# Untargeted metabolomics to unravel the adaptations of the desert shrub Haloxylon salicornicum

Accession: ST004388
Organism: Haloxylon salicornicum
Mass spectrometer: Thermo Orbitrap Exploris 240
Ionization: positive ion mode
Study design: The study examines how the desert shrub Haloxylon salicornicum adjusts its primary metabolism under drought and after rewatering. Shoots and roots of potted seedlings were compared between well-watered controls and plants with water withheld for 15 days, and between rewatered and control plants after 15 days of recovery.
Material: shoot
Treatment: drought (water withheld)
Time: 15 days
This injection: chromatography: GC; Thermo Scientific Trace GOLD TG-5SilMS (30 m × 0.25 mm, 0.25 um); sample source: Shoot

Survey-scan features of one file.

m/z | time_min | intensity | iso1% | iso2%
59.032 | 19.29 | 1.9e7 | 3 | -
41.039 | 19.29 | 1.8e7 | - | -
315.103 | 19.29 | 1.9e7 | 24 | -
299.072 | 19.29 | 1.6e7 | 23 | 12
56.062 | 19.29 | 1.3e7 | 9 | -
67.054 | 19.30 | 1.5e7 | - | -
67.054 | 19.30 | 1.8e7 | 7 | -
41.039 | 19.30 | 4.4e7 | 4 | -
85.101 | 19.30 | 6.1e7 | - | -
97.101 | 19.30 | 2.4e7 | 9 | -
56.062 | 19.30 | 2.1e7 | - | -
70.078 | 19.30 | 1.9e7 | 8 | -
55.054 | 19.31 | 6.0e7 | - | -
69.070 | 19.31 | 4.7e7 | 6 | -
41.039 | 19.31 | 4.7e7 | 3 | 1
83.086 | 19.31 | 2.4e7 | - | -
67.054 | 19.31 | 2.0e7 | - | -
41.039 | 19.31 | 4.1e7 | - | -
245.103 | 19.31 | 2.5e7 | - | -
157.068 | 19.31 | 1.0e7 | 7 | -
189.076 | 19.37 | 2.3e7 | - | -
217.108 | 19.37 | 3.4e7 | - | -
129.073 | 19.37 | 1.7e7 | - | -
191.092 | 19.37 | 1.7e7 | 13 | 8
74.046 | 19.37 | 1.3e7 | - | -
151.024 | 19.37 | 1.1e7 | - | -
147.066 | 19.37 | 2.0e7 | - | -
129.037 | 19.37 | 1.2e7 | - | -
103.058 | 19.37 | 1.1e7 | 5 | 4
91.057 | 19.37 | 1.5e7 | 4 | -
45.016 | 19.37 | 9.5e6 | - | -
315.103 | 19.39 | 9.9e6 | - | -
160.079 | 19.39 | 9.6e6 | 6 | -
387.143 | 19.39 | 5.9e7 | 31 | 16
299.072 | 19.39 | 3.2e7 | 22 | 11
357.114 | 19.40 | 1.6e7 | 27 | -
45.016 | 19.40 | 1.2e7 | - | -
463.191 | 19.40 | 1.1e7 | 38 | 16
275.113 | 19.42 | 1.0e7 | 20 | -
131.089 | 19.42 | 5.0e7 | - | -
247.118 | 19.42 | 9.7e6 | 18 | 7
204.100 | 19.47 | 4.4e7 | 12 | -
189.076 | 19.47 | 9.6e6 | 11 | 7
387.143 | 19.55 | 1.1e7 | 33 | 17
147.066 | 19.57 | 1.7e7 | - | -
205.101 | 19.57 | 1.5e7 | - | -
74.046 | 19.57 | 1.0e7 | - | -
149.045 | 19.57 | 7.1e7 | - | -
217.108 | 19.57 | 2.6e7 | 13 | 6
189.076 | 19.57 | 2.5e7 | - | -
129.037 | 19.57 | 1.4e7 | 4 | 15
191.092 | 19.57 | 1.3e7 | 13 | 7
45.016 | 19.57 | 9.4e6 | 2 | 5
103.057 | 19.57 | 1.5e7 | - | -
145.068 | 19.57 | 1.2e7 | - | -
91.057 | 19.57 | 1.2e7 | - | -
174.113 | 19.62 | 2.4e7 | - | -
73.047 | 19.63 | 7.1e7 | - | -
217.108 | 19.64 | 1.4e7 | 12 | -
91.057 | 19.64 | 9.5e6 | 4 | -
189.076 | 19.65 | 1.3e7 | - | -
147.066 | 19.65 | 1.1e7 | - | -
59.031 | 19.73 | 1.1e7 | - | -
133.068 | 19.73 | 1.1e7 | - | -
172.097 | 19.73 | 1.7e7 | - | -
45.016 | 19.73 | 1.6e7 | - | -
91.057 | 19.74 | 2.9e7 | - | -
45.016 | 19.74 | 1.8e7 | - | -
59.031 | 19.75 | 1.9e7 | 2 | 4
103.057 | 19.75 | 3.2e7 | - | -
75.044 | 19.75 | 2.5e7 | 3 | 8
74.050 | 19.75 | 2.3e7 | - | -
151.024 | 19.75 | 2.1e7 | - | -
129.073 | 19.75 | 2.1e7 | - | -
157.068 | 19.75 | 1.7e7 | 8 | -
205.109 | 19.75 | 1.5e7 | - | -
204.100 | 19.75 | 4.5e7 | - | -
91.057 | 19.75 | 4.4e7 | 3 | -
117.037 | 19.75 | 4.2e7 | 4 | 4
169.068 | 19.75 | 2.9e7 | - | -
189.076 | 19.75 | 2.6e7 | - | -
262.129 | 19.75 | 2.3e7 | 20 | -
259.118 | 19.75 | 2.1e7 | 19 | 9
319.158 | 19.75 | 2.0e7 | - | -
61.011 | 19.75 | 1.1e7 | - | -
89.042 | 19.76 | 3.7e7 | 4 | 4
74.046 | 19.76 | 3.6e7 | 4 | -
305.142 | 19.76 | 2.7e7 | 28 | 10
150.045 | 19.76 | 2.6e7 | 7 | 4
45.016 | 19.76 | 2.5e7 | - | -
167.056 | 19.76 | 2.4e7 | - | -
97.029 | 19.76 | 2.3e7 | 6 | 7
151.042 | 19.76 | 1.9e7 | 3 | -
59.031 | 19.76 | 1.9e7 | - | -
376.180 | 19.76 | 1.3e7 | 30 | 14
143.052 | 19.76 | 1.1e7 | - | -
129.037 | 19.76 | 4.3e7 | 4 | -
59.031 | 19.76 | 1.5e7 | - | -
59.031 | 19.85 | 1.4e7 | - | -
61.011 | 19.85 | 1.4e7 | - | -
59.031 | 19.86 | 3.5e7 | - | -
59.031 | 19.87 | 4.7e7 | - | -
75.044 | 19.87 | 4.7e7 | 6 | -
205.100 | 19.87 | 4.4e7 | - | -
206.096 | 19.87 | 2.2e7 | - | -
307.139 | 19.87 | 1.2e7 | - | -
219.123 | 19.87 | 3.7e7 | - | -
221.085 | 19.87 | 1.5e7 | - | -
331.158 | 19.87 | 1.1e7 | 27 | -
116.029 | 19.87 | 9.9e6 | - | -
119.052 | 19.87 | 9.8e6 | - | -
74.046 | 19.87 | 7.3e7 | 5 | 4
45.016 | 19.87 | 6.2e7 | 2 | -
218.109 | 19.87 | 5.7e7 | - | -
101.042 | 19.87 | 2.5e7 | - | -
333.137 | 19.87 | 2.5e7 | 28 | -
233.103 | 19.87 | 2.4e7 | - | -
131.034 | 19.87 | 1.7e7 | - | -
89.042 | 19.87 | 1.5e7 | - | -
291.126 | 19.87 | 1.3e7 | - | -
130.045 | 19.87 | 9.9e6 | - | -
449.166 | 19.87 | 9.8e6 | - | -
169.068 | 19.87 | 7.0e7 | 8 | -
151.042 | 19.87 | 3.7e7 | - | -
131.052 | 19.87 | 3.0e7 | - | -
305.108 | 19.87 | 2.8e7 | 26 | -
275.113 | 19.87 | 2.7e7 | - | -
219.105 | 19.87 | 2.4e7 | - | -
285.098 | 19.87 | 1.4e7 | 25 | -
46.995 | 19.87 | 1.3e7 | - | -
243.087 | 19.87 | 1.1e7 | 21 | -
258.104 | 19.87 | 9.9e6 | - | -
129.037 | 19.87 | 6.3e7 | - | -
217.072 | 19.87 | 5.9e7 | - | -
167.056 | 19.87 | 5.1e7 | - | -
61.011 | 19.87 | 2.7e7 | - | -
77.005 | 19.87 | 1.3e7 | - | -
151.024 | 19.87 | 6.5e7 | - | -
150.045 | 19.87 | 5.0e7 | 8 | -
117.037 | 19.87 | 2.7e7 | - | -
451.219 | 19.87 | 2.6e7 | 41 | 20
363.184 | 19.87 | 1.6e7 | - | -
359.117 | 19.87 | 1.6e7 | - | -
191.092 | 19.87 | 6.6e7 | - | -
133.014 | 19.87 | 2.3e7 | - | -
331.121 | 19.87 | 1.8e7 | 33 | -
133.050 | 19.87 | 1.4e7 | - | -
148.065 | 19.87 | 1.2e7 | - | -
257.103 | 19.87 | 5.0e7 | - | -
75.044 | 19.87 | 4.7e7 | - | -
306.144 | 19.87 | 2.8e7 | - | -
93.037 | 19.87 | 1.0e7 | - | -
169.034 | 19.88 | 1.1e7 | - | -
59.031 | 19.88 | 4.2e7 | - | -
105.034 | 19.91 | 5.1e7 | 8 | -
77.039 | 19.91 | 1.3e7 | 7 | -
91.054 | 20.00 | 1.5e7 | 10 | -
204.100 | 20.00 | 1.8e7 | 12 | 6
217.108 | 20.10 | 1.8e7 | 11 | -
145.105 | 20.11 | 2.0e7 | - | -
129.037 | 20.11 | 1.2e7 | 3 | -
275.113 | 20.11 | 1.1e7 | 20 | 7
43.054 | 20.11 | 2.8e7 | - | -
56.062 | 20.11 | 9.8e6 | - | -
56.062 | 20.12 | 1.4e7 | 11 | -
43.054 | 20.12 | 7.0e7 | - | -
41.039 | 20.13 | 4.9e7 | - | -
39.023 | 20.13 | 9.7e6 | - | -
55.054 | 20.13 | 6.4e7 | 5 | -
85.101 | 20.13 | 6.0e7 | 6 | -
69.070 | 20.13 | 5.1e7 | 6 | 1
83.086 | 20.13 | 2.5e7 | 6 | -
67.054 | 20.13 | 2.1e7 | 6 | -
56.062 | 20.13 | 2.1e7 | 8 | -
70.078 | 20.13 | 1.8e7 | - | -
111.117 | 20.13 | 1.1e7 | - | -
97.101 | 20.13 | 2.5e7 | - | -
204.100 | 20.14 | 2.3e7 | 13 | 7
105.034 | 20.15 | 1.0e7 | - | -
147.066 | 20.17 | 1.2e7 | - | -
299.072 | 20.17 | 3.0e7 | 22 | 11
318.150 | 20.17 | 3.0e7 | 28 | 11
387.143 | 20.17 | 1.3e7 | 31 | -
315.103 | 20.17 | 2.1e7 | 23 | 12
204.100 | 20.23 | 4.4e7 | 14 | -
159.084 | 20.23 | 1.9e7 | 7 | 4
189.076 | 20.23 | 9.8e6 | - | -
129.073 | 20.28 | 1.2e7 | - | -
149.045 | 20.28 | 6.0e7 | - | -
189.076 | 20.28 | 1.3e7 | - | -
361.169 | 20.28 | 1.9e7 | 33 | 14
147.066 | 20.28 | 1.4e7 | - | -
105.034 | 20.32 | 2.0e7 | 8 | -
45.016 | 20.33 | 1.8e7 | - | -
75.044 | 20.33 | 9.9e6 | 4 | -
324.156 | 20.33 | 1.5e7 | 26 | 9
75.026 | 20.34 | 3.9e7 | - | -
74.046 | 20.34 | 1.5e7 | 5 | 3
130.065 | 20.34 | 1.4e7 | 11 | -
331.142 | 20.34 | 1.5e7 | 28 | -
45.016 | 20.34 | 2.3e7 | 1 | -
200.089 | 20.34 | 9.5e6 | - | -
91.057 | 20.34 | 1.6e7 | 4 | 5
217.108 | 20.35 | 2.1e7 | 13 | 7
204.100 | 20.43 | 5.1e7 | 13 | 6
129.073 | 20.43 | 1.0e7 | 5 | 4
361.169 | 20.43 | 1.2e7 | 31 | 12
91.057 | 20.43 | 1.3e7 | - | -
74.046 | 20.43 | 1.2e7 | 5 | 3
169.068 | 20.43 | 1.2e7 | 8 | 3
75.026 | 20.43 | 4.9e7 | 2 | -
147.066 | 20.43 | 1.9e7 | - | -
129.037 | 20.43 | 1.3e7 | 4 | -
189.076 | 20.43 | 1.0e7 | - | -
245.103 | 20.43 | 1.5e7 | 17 | 8
45.016 | 20.43 | 1.4e7 | - | -
257.115 | 20.43 | 1.1e7 | - | -
217.108 | 20.43 | 4.0e7 | 15 | -
243.087 | 20.43 | 1.3e7 | 19 | 8
151.024 | 20.44 | 1.0e7 | - | -
241.083 | 20.44 | 1.0e7 | 19 | -
105.034 | 20.48 | 1.1e7 | 8 | -
105.034 | 20.54 | 2.4e7 | 8 | -
333.137 | 20.54 | 1.1e7 | 28 | 12
185.063 | 20.67 | 1.8e7 | 9 | -
169.032 | 20.67 | 6.5e7 | 7 | 3
143.052 | 20.67 | 2.0e7 | - | -
147.066 | 20.67 | 1.4e7 | - | -
129.037 | 20.67 | 1.2e7 | 4 | 17
169.068 | 20.67 | 1.2e7 | 10 | 4
45.016 | 20.67 | 1.1e7 | - | -
217.108 | 20.67 | 2.7e7 | 12 | 7
361.169 | 20.67 | 1.6e7 | 32 | 14
204.100 | 20.69 | 3.1e7 | - | -
105.034 | 20.75 | 1.8e7 | 8 | -
147.066 | 20.80 | 1.5e7 | - | -
204.100 | 20.80 | 7.3e7 | 13 | 6
361.169 | 20.80 | 2.6e7 | 31 | 13
189.076 | 20.80 | 1.2e7 | - | -
169.068 | 20.80 | 1.2e7 | - | -
105.070 | 20.83 | 2.4e7 | 9 | -
45.016 | 20.88 | 1.0e7 | - | -
129.037 | 20.89 | 1.7e7 | 4 | 18
59.031 | 20.89 | 1.1e7 | - | -
169.068 | 20.89 | 1.1e7 | - | -
167.056 | 20.89 | 1.0e7 | - | -
117.037 | 20.89 | 2.4e7 | - | -
205.107 | 20.89 | 1.5e7 | - | -
74.050 | 20.89 | 1.0e7 | - | -
321.174 | 20.89 | 1.7e7 | 28 | -
74.046 | 20.89 | 1.5e7 | - | -
150.045 | 20.89 | 1.0e7 | 7 | 3
217.108 | 20.89 | 4.1e7 | 15 | 6
147.066 | 20.89 | 3.1e7 | - | -
189.076 | 20.89 | 2.9e7 | - | -
91.057 | 20.89 | 1.8e7 | - | -
191.092 | 20.89 | 1.6e7 | 12 | 7
151.024 | 20.89 | 1.2e7 | - | -
89.042 | 20.89 | 1.2e7 | - | -
45.016 | 20.89 | 1.2e7 | - | -
129.073 | 20.89 | 1.3e7 | - | -
56.062 | 20.90 | 9.5e6 | 6 | -
83.086 | 20.91 | 1.8e7 | - | -
43.054 | 20.91 | 5.6e7 | - | -
56.062 | 20.91 | 1.6e7 | 9 | -
43.054 | 20.91 | 7.3e7 | - | -
41.039 | 20.92 | 4.2e7 | 3 | 1
85.101 | 20.92 | 5.9e7 | - | -
97.101 | 20.92 | 2.4e7 | 9 | -
83.086 | 20.92 | 2.4e7 | - | -
67.054 | 20.92 | 2.0e7 | 7 | -
55.054 | 20.92 | 6.0e7 | 4 | 1
69.070 | 20.92 | 4.6e7 | 6 | -
56.062 | 20.92 | 1.8e7 | - | -
111.117 | 20.92 | 1.0e7 | - | -
70.078 | 20.92 | 1.8e7 | 9 | -
56.062 | 20.93 | 1.3e7 | - | -
361.169 | 20.93 | 1.8e7 | 31 | 14
186.095 | 21.00 | 1.5e7 | 11 | -
75.044 | 21.00 | 1.1e7 | 4 | -
169.068 | 21.00 | 1.1e7 | - | -
75.044 | 21.15 | 9.8e6 | - | -
230.114 | 21.16 | 1.3e7 | - | -
75.044 | 21.16 | 1.1e7 | 3 | -
169.068 | 21.16 | 9.4e6 | - | -
186.095 | 21.24 | 1.9e7 | 9 | -
130.065 | 21.26 | 1.6e7 | 10 | -
157.076 | 21.27 | 2.9e7 | - | -
315.116 | 21.27 | 1.1e7 | - | -
75.044 | 21.30 | 1.8e7 | - | -
59.031 | 21.30 | 1.3e7 | - | -
59.031 | 21.30 | 1.4e7 | - | -
61.011 | 21.30 | 1.2e7 | - | -
155.053 | 21.30 | 1.1e7 | - | -
75.026 | 21.31 | 5.6e7 | - | -
129.037 | 21.31 | 4.0e7 | 4 | 16
362.170 | 21.31 | 3.4e7 | - | -
151.024 | 21.31 | 2.4e7 | - | -
217.071 | 21.31 | 2.0e7 | 15 | -
143.052 | 21.31 | 7.3e7 | 5 | 4
169.068 | 21.31 | 6.8e7 | - | -
243.123 | 21.31 | 4.2e7 | 19 | 7
273.098 | 21.31 | 3.4e7 | 21 | 7
169.032 | 21.31 | 1.7e7 | - | -
363.167 | 21.31 | 1.5e7 | 24 | 7
167.056 | 21.31 | 1.5e7 | - | -
331.158 | 21.31 | 9.4e6 | 32 | -
217.108 | 21.31 | 6.3e7 | 13 | -
74.046 | 21.31 | 2.8e7 | 5 | -
45.016 | 21.31 | 2.7e7 | - | -
150.044 | 21.31 | 1.5e7 | 7 | -
189.076 | 21.31 | 1.4e7 | - | -
259.064 | 21.31 | 1.0e7 | - | -
89.042 | 21.31 | 9.8e6 | - | -
147.066 | 21.31 | 4.4e7 | - | -
271.118 | 21.31 | 3.3e7 | - | -
91.057 | 21.31 | 3.0e7 | 4 | 4
191.092 | 21.31 | 2.6e7 | 12 | 7
117.037 | 21.31 | 1.4e7 | 5 | -
151.042 | 21.31 | 1.2e7 | - | -
129.073 | 21.31 | 2.5e7 | - | -
45.016 | 21.31 | 2.6e7 | - | -
103.058 | 21.31 | 1.2e7 | - | -
75.026 | 21.32 | 5.1e7 | - | -
204.100 | 21.32 | 4.6e7 | 11 | -
59.031 | 21.41 | 1.8e7 | - | -
73.051 | 21.42 | 9.8e6 | - | -
77.005 | 21.42 | 9.8e6 | - | -
72.039 | 21.42 | 1.2e7 | - | -
59.031 | 21.42 | 2.8e7 | - | -
61.011 | 21.42 | 2.3e7 | - | -
77.005 | 21.42 | 1.4e7 | - | -
40.130 | 21.42 | 9.9e6 | - | -
69.034 | 21.43 | 1.3e7 | - | -
204.100 | 21.43 | 5.2e7 | 12 | 7
127.039 | 21.43 | 4.1e7 | 8 | -
59.031 | 21.43 | 3.9e7 | 3 | -
117.037 | 21.43 | 3.1e7 | - | -
245.103 | 21.43 | 1.1e7 | 22 | -
200.045 | 21.43 | 5.3e7 | - | -
129.073 | 21.43 | 5.3e7 | - | -
103.057 | 21.43 | 2.4e7 | 6 | 5
213.058 | 21.43 | 2.2e7 | - | -
357.119 | 21.43 | 1.8e7 | 28 | 12
72.039 | 21.43 | 1.8e7 | - | -
131.034 | 21.43 | 1.6e7 | - | -
81.034 | 21.43 | 2.6e7 | 6 | -
73.051 | 21.43 | 2.1e7 | - | -
40.130 | 21.43 | 1.2e7 | - | -
91.057 | 21.44 | 5.3e7 | - | -
59.031 | 21.44 | 3.7e7 | - | -
59.031 | 21.45 | 3.8e7 | - | -
364.168 | 21.45 | 9.4e6 | - | -
59.031 | 21.45 | 4.0e7 | - | -
201.022 | 21.45 | 9.7e6 | - | -
218.108 | 21.46 | 2.5e7 | - | -
272.120 | 21.46 | 2.4e7 | - | -
150.044 | 21.46 | 4.0e7 | - | -
219.104 | 21.46 | 1.2e7 | - | -
113.042 | 21.46 | 1.2e7 | - | -
171.065 | 21.46 | 9.6e6 | - | -
332.160 | 21.46 | 9.4e6 | - | -
75.044 | 21.46 | 5.2e7 | 4 | 3
151.024 | 21.46 | 5.1e7 | - | -
81.034 | 21.46 | 3.4e7 | - | -
109.028 | 21.46 | 1.6e7 | - | -
363.167 | 21.46 | 4.1e7 | - | -
167.056 | 21.46 | 4.0e7 | - | -
227.129 | 21.46 | 1.5e7 | - | -
111.026 | 21.46 | 1.5e7 | - | -
217.071 | 21.46 | 6.0e7 | 16 | -
59.032 | 21.46 | 4.3e7 | - | -
151.042 | 21.46 | 2.8e7 | - | -
170.072 | 21.46 | 2.2e7 | - | -
183.047 | 21.46 | 2.2e7 | - | -
40.130 | 21.46 | 1.3e7 | - | -
75.044 | 21.46 | 5.2e7 | - | -
133.014 | 21.46 | 1.8e7 | - | -
55.018 | 21.46 | 1.3e7 | - | -
257.103 | 21.47 | 1.5e7 | - | -
255.087 | 21.47 | 9.4e6 | - | -
59.031 | 21.47 | 4.7e7 | - | -
331.158 | 21.47 | 3.2e7 | - | -
46.995 | 21.47 | 2.3e7 | - | -
89.042 | 21.47 | 2.2e7 | - | -
156.024 | 21.47 | 4.4e7 | - | -
81.034 | 21.47 | 3.6e7 | 7 | -
319.158 | 21.47 | 2.6e7 | - | -
157.068 | 21.47 | 2.3e7 | - | -
305.142 | 21.47 | 1.9e7 | 28 | -
77.005 | 21.47 | 1.9e7 | - | -
317.142 | 21.47 | 1.1e7 | - | -
191.092 | 21.47 | 6.1e7 | - | -
155.052 | 21.47 | 4.9e7 | - | -
184.019 | 21.47 | 4.1e7 | - | -
189.076 | 21.47 | 3.6e7 | - | -
153.073 | 21.47 | 3.1e7 | - | -
155.089 | 21.47 | 1.8e7 | - | -
229.108 | 21.47 | 1.7e7 | - | -
345.137 | 21.47 | 1.6e7 | - | -
